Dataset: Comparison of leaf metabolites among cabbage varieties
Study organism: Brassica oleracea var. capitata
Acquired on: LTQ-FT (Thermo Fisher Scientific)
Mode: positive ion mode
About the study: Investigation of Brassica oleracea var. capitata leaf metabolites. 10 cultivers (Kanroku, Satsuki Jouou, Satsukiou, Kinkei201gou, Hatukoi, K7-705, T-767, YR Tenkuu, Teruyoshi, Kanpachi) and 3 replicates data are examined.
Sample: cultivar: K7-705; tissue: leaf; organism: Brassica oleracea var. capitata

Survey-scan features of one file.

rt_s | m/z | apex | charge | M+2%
2687 | 693.449 | 3.3e4 | - | -
2687 | 470.357 | 1.9e4 | - | -
2687 | 810.955 | 8.3e3 | - | -
2689 | 1119.654 | 2.3e4 | - | -
2689 | 686.459 | 1.3e4 | - | -
2689 | 672.469 | 1.3e4 | - | -
2689 | 377.046 | 1.2e4 | - | -
2690 | 266.232 | 3.0e4 | - | -
2690 | 710.450 | 1.2e4 | - | -
2690 | 1393.954 | 1.2e4 | - | -
2690 | 746.470 | 1.2e4 | - | -
2692 | 599.503 | 2.5e4 | - | -
2692 | 632.401 | 1.2e4 | - | -
2694 | 327.271 | 2.1e4 | - | -
2694 | 598.491 | 1.9e4 | - | -
2694 | 1370.957 | 1.5e4 | - | -
2696 | 253.086 | 1.5e4 | - | -
2696 | 704.512 | 1.5e4 | - | -
2696 | 1102.636 | 1.4e4 | - | -
2696 | 1119.769 | 1.4e4 | - | -
2696 | 707.450 | 1.0e4 | - | -
2696 | 728.486 | 1.0e4 | - | -
2696 | 389.111 | 8.0e3 | - | -
2698 | 782.570 | 4.5e4 | - | -
2698 | 551.853 | 1.6e4 | - | -
2698 | 700.500 | 1.2e4 | - | -
2698 | 342.732 | 1.2e4 | - | -
2698 | 1139.581 | 1.1e4 | - | -
2698 | 708.484 | 9.0e3 | - | -
2700 | 834.408 | 1.2e4 | - | -
2700 | 641.382 | 8.1e3 | - | -
2701 | 818.915 | 1.8e4 | - | -
2701 | 726.471 | 9.7e3 | - | -
2701 | 1125.613 | 9.0e3 | - | -
2701 | 540.596 | 8.5e3 | - | -
2703 | 673.480 | 1.2e4 | - | -
2703 | 610.308 | 8.8e3 | - | -
2703 | 610.213 | 7.8e3 | - | -
2705 | 236.180 | 1.3e4 | - | -
2705 | 718.574 | 1.3e4 | - | -
2707 | 705.526 | 2.5e4 | - | -
2707 | 1315.742 | 1.3e4 | - | -
2707 | 717.527 | 9.6e3 | - | -
2708 | 702.473 | 1.2e4 | 1 | -
2710 | 308.000 | 3.2e4 | - | -
2710 | 266.233 | 3.0e4 | - | -
2710 | 235.186 | 9.9e3 | - | -
2710 | 540.928 | 9.2e3 | - | -
2712 | 783.574 | 2.1e4 | - | -
2712 | 249.206 | 1.8e4 | - | -
2712 | 803.564 | 1.1e4 | - | -
2712 | 1102.615 | 8.0e3 | - | -
2714 | 495.114 | 2.1e4 | - | -
2714 | 600.507 | 1.3e4 | - | -
2714 | 1296.772 | 9.4e3 | - | -
2716 | 746.505 | 1.1e4 | - | -
2716 | 1124.537 | 9.6e3 | - | -
2717 | 309.998 | 2.6e4 | - | -
2717 | 198.185 | 1.1e4 | - | -
2717 | 1147.758 | 1.1e4 | - | -
2717 | 701.476 | 9.1e3 | - | -
2719 | 376.021 | 2.1e4 | - | -
2719 | 610.308 | 7.8e3 | - | -
2723 | 568.457 | 2.3e4 | - | -
2723 | 811.401 | 1.7e4 | - | -
2723 | 1495.693 | 1.7e4 | - | -
2723 | 742.540 | 1.2e4 | - | -
2723 | 540.594 | 9.0e3 | - | -
2723 | 673.481 | 8.1e3 | - | -
2725 | 1120.659 | 9.2e3 | - | -
2725 | 684.469 | 7.9e3 | - | -
2727 | 711.483 | 1.8e4 | - | -
2727 | 379.030 | 1.4e4 | - | -
2727 | 731.463 | 1.0e4 | - | -
2727 | 614.486 | 8.6e3 | - | -
2727 | 1396.977 | 7.9e3 | - | -
2728 | 811.376 | 1.1e4 | - | -
2728 | 708.434 | 1.1e4 | - | -
2730 | 817.515 | 1.2e4 | - | -
2730 | 703.479 | 7.9e3 | - | -
2732 | 1318.760 | 1.3e4 | - | -
2732 | 633.377 | 1.2e4 | - | -
2732 | 707.450 | 1.0e4 | - | -
2732 | 1142.662 | 1.0e4 | - | -
2732 | 833.499 | 9.6e3 | 1 | -
2734 | 376.021 | 2.3e4 | - | -
2734 | 377.046 | 1.2e4 | - | -
2734 | 1115.851 | 1.1e4 | - | -
2734 | 707.406 | 8.3e3 | - | -
2736 | 713.504 | 2.4e4 | - | -
2736 | 852.562 | 1.3e4 | - | -
2736 | 700.500 | 1.3e4 | - | -
2736 | 711.513 | 1.1e4 | - | -
2738 | 198.185 | 1.1e4 | - | -
2738 | 707.494 | 1.0e4 | - | -
2739 | 716.524 | 2.0e4 | - | -
2739 | 712.428 | 1.1e4 | - | -
2739 | 742.539 | 8.9e3 | - | -
2741 | 308.001 | 3.1e4 | - | -
2741 | 463.131 | 2.0e4 | - | -
2741 | 810.939 | 1.2e4 | - | -
2741 | 342.732 | 1.1e4 | - | -
2741 | 540.629 | 8.8e3 | - | -
2741 | 919.655 | 8.4e3 | - | -
2743 | 1101.633 | 1.7e4 | - | -
2743 | 1371.972 | 1.6e4 | - | -
2745 | 811.921 | 2.7e4 | - | -
2745 | 541.281 | 2.6e4 | - | -
2745 | 266.232 | 2.5e4 | - | -
2745 | 376.021 | 1.8e4 | - | -
2745 | 702.481 | 1.0e4 | - | -
2745 | 810.339 | 1.0e4 | - | -
2745 | 1296.774 | 8.6e3 | - | -
2747 | 709.450 | 1.9e4 | - | -
2747 | 345.282 | 1.2e4 | - | -
2747 | 641.271 | 1.1e4 | - | -
2747 | 600.507 | 1.0e4 | - | -
2747 | 380.025 | 9.6e3 | - | -
2747 | 612.208 | 8.9e3 | - | -
2747 | 1119.577 | 8.7e3 | - | -
2749 | 327.271 | 2.5e4 | - | -
2749 | 707.438 | 2.0e4 | 1 | -
2749 | 397.383 | 1.1e4 | - | -
2749 | 640.287 | 9.9e3 | - | -
2750 | 742.474 | 1.9e4 | - | -
2750 | 1114.847 | 1.2e4 | - | -
2750 | 610.307 | 1.1e4 | - | -
2750 | 1101.556 | 1.0e4 | - | -
2752 | 236.182 | 2.3e4 | - | -
2752 | 673.480 | 1.3e4 | - | -
2754 | 376.021 | 2.1e4 | - | -
2754 | 377.034 | 1.5e4 | - | -
2754 | 1019.752 | 8.9e3 | - | -
2754 | 1102.777 | 8.5e3 | - | -
2756 | 327.271 | 2.4e4 | - | -
2756 | 707.482 | 1.8e4 | - | -
2756 | 672.469 | 9.9e3 | - | -
2758 | 1394.962 | 1.2e4 | - | -
2758 | 223.595 | 1.1e4 | - | -
2760 | 1320.769 | 1.4e4 | - | -
2760 | 1147.760 | 1.1e4 | - | -
2760 | 633.377 | 9.0e3 | - | -
2761 | 551.853 | 2.0e4 | - | -
2761 | 833.468 | 1.0e4 | - | -
2765 | 266.232 | 2.6e4 | - | -
2765 | 685.426 | 1.1e4 | - | -
2765 | 1393.950 | 8.2e3 | - | -
2765 | 727.490 | 8.0e3 | - | -
2767 | 1104.708 | 1.7e4 | - | -
2767 | 747.518 | 1.5e4 | - | -
2767 | 609.269 | 1.4e4 | - | -
2767 | 725.439 | 9.8e3 | - | -
2767 | 710.451 | 9.1e3 | - | -
2767 | 224.186 | 8.7e3 | - | -
2769 | 742.474 | 1.8e4 | - | -
2769 | 311.995 | 1.3e4 | - | -
2769 | 1371.968 | 1.1e4 | - | -
2769 | 710.470 | 1.1e4 | - | -
2769 | 710.502 | 8.6e3 | - | -
2769 | 713.488 | 8.0e3 | - | -
2771 | 338.342 | 1.3e4 | - | -
2771 | 851.550 | 1.2e4 | - | -
2772 | 726.471 | 1.1e4 | - | -
2772 | 853.496 | 1.1e4 | - | -
2772 | 852.560 | 1.1e4 | - | -
2772 | 621.271 | 1.0e4 | - | -
2772 | 746.507 | 9.1e3 | - | -
2774 | 377.047 | 1.2e4 | - | -
2774 | 1124.537 | 9.7e3 | - | -
2774 | 540.622 | 9.3e3 | - | -
2774 | 708.431 | 8.1e3 | - | -
2776 | 817.514 | 9.6e3 | - | -
2776 | 724.509 | 9.2e3 | - | -
2776 | 999.784 | 8.1e3 | - | -
2776 | 724.456 | 7.9e3 | - | -
2778 | 596.475 | 1.3e4 | - | -
2780 | 381.035 | 4.3e4 | - | -
2780 | 740.523 | 1.5e4 | - | -
2780 | 888.533 | 1.5e4 | - | -
2780 | 640.286 | 9.8e3 | - | -
2780 | 712.467 | 8.8e3 | - | -
2782 | 327.271 | 2.6e4 | - | -
2782 | 742.539 | 9.8e3 | - | -
2782 | 708.484 | 9.6e3 | - | -
2782 | 1147.759 | 9.1e3 | - | -
2783 | 266.232 | 2.9e4 | - | -
2783 | 1316.743 | 1.3e4 | - | -
2785 | 810.437 | 1.5e4 | - | -
2785 | 701.475 | 1.1e4 | - | -
2785 | 608.268 | 9.3e3 | - | -
2787 | 702.484 | 1.1e4 | - | -
2787 | 725.512 | 9.5e3 | - | -
2787 | 852.562 | 9.3e3 | - | -
2787 | 825.548 | 8.6e3 | - | -
2789 | 714.515 | 1.8e4 | - | -
2789 | 378.018 | 1.6e4 | - | -
2789 | 803.564 | 1.3e4 | - | -
2789 | 697.481 | 1.3e4 | - | -
2789 | 540.595 | 9.9e3 | - | -
2789 | 198.185 | 9.2e3 | - | -
2789 | 1140.862 | 7.8e3 | - | -
2791 | 1133.744 | 3.5e4 | 1 | -
2791 | 713.504 | 2.1e4 | - | -
2791 | 236.180 | 1.7e4 | - | -
2791 | 1102.616 | 1.4e4 | - | -
2791 | 1115.849 | 1.3e4 | - | -
2791 | 756.539 | 1.2e4 | - | -
2791 | 827.564 | 1.1e4 | - | -
2791 | 688.489 | 1.1e4 | - | -
2791 | 673.481 | 9.0e3 | - | -
2791 | 1120.657 | 8.9e3 | - | -
2791 | 728.486 | 8.4e3 | - | -
2792 | 1495.705 | 1.6e4 | - | -
2792 | 811.402 | 1.6e4 | - | -
2792 | 1146.755 | 1.4e4 | - | -
2792 | 1370.960 | 1.2e4 | - | -
2792 | 810.939 | 1.1e4 | - | -
2792 | 725.472 | 1.0e4 | - | -
2794 | 1125.729 | 1.1e4 | - | -
2794 | 810.455 | 1.0e4 | - | -
2794 | 712.518 | 7.9e3 | - | -
2796 | 1101.615 | 1.7e4 | - | -
2796 | 379.046 | 1.1e4 | - | -
2796 | 756.517 | 9.8e3 | - | -
2796 | 724.458 | 9.7e3 | - | -
2798 | 253.086 | 1.3e4 | - | -
2798 | 1393.958 | 1.2e4 | - | -
2798 | 576.507 | 1.1e4 | - | -
2798 | 1142.658 | 8.1e3 | - | -
2800 | 309.998 | 3.1e4 | - | -
2800 | 708.433 | 1.0e4 | - | -
2802 | 714.516 | 2.1e4 | - | -
2802 | 709.496 | 1.8e4 | - | -
2802 | 825.547 | 8.1e3 | - | -
2804 | 711.483 | 1.6e4 | - | -
2805 | 707.433 | 2.0e4 | - | -
2805 | 686.459 | 1.0e4 | - | -
2805 | 1139.569 | 9.4e3 | - | -
2805 | 687.525 | 7.8e3 | - | -
2807 | 709.467 | 1.6e4 | - | -
2807 | 609.269 | 1.6e4 | - | -
2807 | 817.515 | 9.2e3 | - | -
2809 | 597.488 | 4.2e4 | - | -
2809 | 308.000 | 3.2e4 | - | -
2809 | 266.232 | 2.7e4 | - | -
2809 | 694.453 | 1.5e4 | - | -
2809 | 672.469 | 1.2e4 | - | -
2811 | 731.463 | 1.2e4 | - | -
2811 | 747.518 | 1.1e4 | - | -
2811 | 1372.969 | 1.0e4 | - | -
2811 | 742.539 | 9.7e3 | - | -
2811 | 1139.699 | 7.9e3 | - | -
2813 | 1320.777 | 1.5e4 | - | -
2813 | 377.046 | 1.4e4 | - | -
2813 | 1146.756 | 1.2e4 | - | -
2813 | 725.440 | 9.5e3 | - | -
2813 | 381.029 | 7.7e3 | - | -
2815 | 541.282 | 2.5e4 | - | -
2815 | 327.271 | 2.0e4 | - | -
2815 | 378.018 | 1.4e4 | - | -
2815 | 729.446 | 9.8e3 | - | -
2816 | 381.035 | 4.3e4 | - | -
2816 | 266.232 | 2.0e4 | - | -
2816 | 919.654 | 1.0e4 | - | -
2818 | 711.512 | 1.1e4 | - | -
2818 | 717.528 | 9.1e3 | - | -
2818 | 1125.764 | 8.6e3 | - | -
2820 | 608.268 | 1.0e4 | - | -
2822 | 249.206 | 1.3e4 | - | -
2822 | 706.529 | 1.0e4 | - | -
2822 | 223.593 | 9.4e3 | - | -
2824 | 1124.722 | 2.7e4 | - | -
2824 | 610.296 | 1.1e4 | - | -
2824 | 709.423 | 7.9e3 | - | -
2825 | 308.001 | 3.7e4 | - | -
2825 | 376.021 | 2.3e4 | - | -
2825 | 713.504 | 1.7e4 | - | -
2825 | 345.282 | 1.7e4 | - | -
2825 | 1138.847 | 1.2e4 | - | -
2825 | 641.271 | 1.1e4 | - | -
2825 | 1023.784 | 1.0e4 | - | -
2825 | 311.995 | 9.2e3 | - | -
2825 | 707.493 | 8.2e3 | - | -
2827 | 327.271 | 2.8e4 | - | -
2827 | 541.282 | 2.5e4 | - | -
2827 | 1369.956 | 1.2e4 | - | -
2827 | 702.481 | 1.0e4 | - | -
2827 | 730.527 | 8.3e3 | - | -
2829 | 223.598 | 1.2e4 | - | -
2829 | 702.523 | 1.1e4 | - | -
2829 | 1140.861 | 1.1e4 | - | -
2831 | 725.496 | 4.0e4 | 1 | -
2831 | 730.540 | 1.7e4 | - | -
2831 | 235.186 | 1.4e4 | - | -
2831 | 1118.794 | 9.4e3 | - | -
2831 | 1121.643 | 8.6e3 | - | -
2831 | 540.593 | 8.4e3 | - | -
2833 | 266.232 | 2.1e4 | - | -
2833 | 378.018 | 2.0e4 | - | -
2833 | 707.432 | 1.7e4 | - | -
2833 | 1316.744 | 1.3e4 | - | -
2833 | 540.622 | 9.6e3 | - | -
2833 | 1142.663 | 8.5e3 | - | -
2836 | 709.449 | 1.6e4 | - | -
2836 | 377.048 | 1.4e4 | - | -
2836 | 711.528 | 9.7e3 | - | -
2836 | 223.600 | 9.5e3 | - | -
2836 | 742.538 | 8.5e3 | - | -
2838 | 595.472 | 2.3e4 | - | -
2838 | 1014.795 | 1.2e4 | - | -
2838 | 1120.653 | 1.2e4 | - | -
2838 | 224.186 | 1.0e4 | - | -
2838 | 833.474 | 8.4e3 | - | -
2838 | 708.442 | 8.2e3 | - | -
2840 | 379.031 | 1.1e4 | - | -
2844 | 647.392 | 1.4e4 | - | -
2844 | 223.596 | 1.0e4 | - | -
2844 | 1140.592 | 8.1e3 | - | -
2846 | 1101.613 | 1.5e4 | - | -
2846 | 600.506 | 1.1e4 | - | -
2846 | 725.514 | 1.1e4 | - | -
2847 | 266.232 | 2.5e4 | - | -
2847 | 1146.757 | 1.1e4 | - | -
2847 | 235.166 | 8.1e3 | - | -
2849 | 727.364 | 1.5e4 | - | -
2849 | 1023.785 | 1.3e4 | - | -
2851 | 1139.579 | 1.2e4 | - | -
2851 | 678.478 | 1.1e4 | - | -
2851 | 1136.829 | 8.1e3 | - | -
2853 | 539.623 | 1.3e4 | - | -
2853 | 1125.727 | 1.1e4 | - | -
2853 | 612.208 | 1.0e4 | - | -
2855 | 555.175 | 1.9e4 | - | -
2855 | 235.185 | 1.3e4 | - | -
2855 | 551.853 | 1.2e4 | - | -
2855 | 852.561 | 9.8e3 | - | -
2855 | 1147.757 | 7.9e3 | - | -
2857 | 537.149 | 1.5e4 | - | -
2857 | 740.459 | 1.1e4 | - | -
2858 | 598.491 | 1.5e4 | - | -
2858 | 709.454 | 1.2e4 | - | -
2858 | 576.508 | 8.3e3 | - | -
2860 | 310.310 | 1.8e4 | - | -
2862 | 524.370 | 1.3e4 | - | -
2862 | 1153.155 | 1.2e4 | - | -
2864 | 272.258 | 1.3e4 | - | -
2864 | 1119.769 | 1.2e4 | - | -
2864 | 1140.863 | 1.2e4 | 1 | -
2866 | 1101.633 | 1.8e4 | - | -
2866 | 377.047 | 1.2e4 | - | -
2866 | 804.577 | 9.7e3 | - | -
2866 | 717.537 | 9.1e3 | - | -
2866 | 709.466 | 8.0e3 | - | -
2866 | 707.494 | 7.8e3 | - | -
2868 | 698.448 | 1.4e4 | - | -
2868 | 825.548 | 1.1e4 | - | -
2868 | 686.458 | 8.9e3 | - | -
2868 | 811.380 | 8.3e3 | - | -
2870 | 718.574 | 2.6e4 | - | -
2870 | 556.173 | 1.5e4 | - | -
2870 | 1142.661 | 1.3e4 | - | -
2870 | 817.514 | 1.2e4 | - | -
2870 | 1118.798 | 7.8e3 | - | -
2872 | 378.018 | 1.9e4 | - | -
2872 | 716.598 | 1.2e4 | - | -
2872 | 716.508 | 1.0e4 | - | -
2872 | 609.238 | 1.0e4 | - | -
2872 | 760.595 | 9.4e3 | - | -
2872 | 1147.762 | 9.1e3 | - | -
2873 | 425.266 | 2.3e4 | - | -
2873 | 683.465 | 1.5e4 | - | -
2873 | 717.540 | 1.3e4 | - | -
2873 | 702.481 | 8.7e3 | - | -
2875 | 1061.516 | 1.3e4 | - | -
2875 | 810.939 | 9.6e3 | - | -
2875 | 726.391 | 9.3e3 | - | -
2875 | 710.449 | 8.8e3 | - | -
2875 | 1125.762 | 8.3e3 | - | -
2877 | 353.268 | 3.6e4 | - | -
2877 | 266.233 | 2.2e4 | - | -
2877 | 541.281 | 2.1e4 | - | -
2877 | 590.427 | 1.1e4 | - | -
2877 | 1020.756 | 1.0e4 | - | -
2877 | 1139.733 | 8.4e3 | - | -
2879 | 308.001 | 4.1e4 | - | -
2879 | 707.440 | 1.4e4 | - | -
2879 | 1146.756 | 1.1e4 | - | -
2879 | 731.462 | 9.0e3 | - | -
2881 | 551.853 | 1.9e4 | - | -
2881 | 641.271 | 1.4e4 | - | -
2881 | 519.139 | 1.2e4 | - | -
2881 | 1140.582 | 1.1e4 | - | -
2881 | 810.437 | 1.0e4 | - | -
2881 | 1139.618 | 8.0e3 | - | -
2882 | 1123.534 | 1.6e4 | - | -
2882 | 1118.794 | 1.0e4 | - | -
2882 | 1139.588 | 8.5e3 | - | -
2884 | 716.535 | 3.5e4 | - | -
2884 | 309.997 | 2.6e4 | - | -
2884 | 223.594 | 1.2e4 | - | -
